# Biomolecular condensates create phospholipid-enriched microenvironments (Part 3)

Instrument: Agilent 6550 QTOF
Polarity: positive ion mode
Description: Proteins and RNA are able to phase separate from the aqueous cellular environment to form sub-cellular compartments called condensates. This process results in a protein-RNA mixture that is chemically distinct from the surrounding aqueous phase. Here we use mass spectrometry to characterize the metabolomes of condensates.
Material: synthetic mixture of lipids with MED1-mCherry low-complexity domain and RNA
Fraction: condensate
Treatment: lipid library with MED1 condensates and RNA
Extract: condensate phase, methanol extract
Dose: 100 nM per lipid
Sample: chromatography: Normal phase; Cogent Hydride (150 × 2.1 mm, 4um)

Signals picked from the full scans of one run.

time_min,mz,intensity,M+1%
5.54,292.115,8.0e4,-
5.70,279.207,1.5e5,19
5.77,294.209,1.3e5,-
5.78,571.431,7.7e4,61
5.95,294.209,1.3e5,-
5.96,432.281,3.8e5,22
6.18,593.443,1.1e5,65
6.23,321.130,1.7e5,14
6.38,294.210,1.2e5,-
6.39,277.192,1.2e6,17
6.49,476.307,3.1e5,23
6.53,615.457,1.4e5,66
6.66,453.344,1.1e5,27
6.66,601.441,6.0e4,67
6.84,637.470,1.5e5,67
6.94,293.101,1.8e7,13
6.97,520.333,2.5e5,23
6.99,295.104,3.9e5,-
6.99,623.454,5.9e4,69
7.01,160.061,1.4e5,-
7.01,143.082,6.2e4,-
7.04,294.210,1.3e5,-
7.14,659.483,1.4e5,76
7.19,921.244,1.0e5,33
7.21,317.057,6.7e4,-
7.27,294.209,1.5e5,-
7.29,645.467,6.1e4,75
7.35,134.081,1.8e5,-
7.42,564.359,1.9e5,28
7.42,681.496,1.4e5,81
7.47,331.259,6.5e4,-
7.49,166.087,6.1e4,-
7.55,235.093,4.0e5,10
7.55,667.480,5.5e4,73
7.60,371.076,1.3e5,-
7.68,703.509,1.2e5,74
7.83,608.386,1.5e5,31
7.87,194.103,5.3e6,7
7.88,148.097,5.7e4,-
7.95,132.102,9.7e4,-
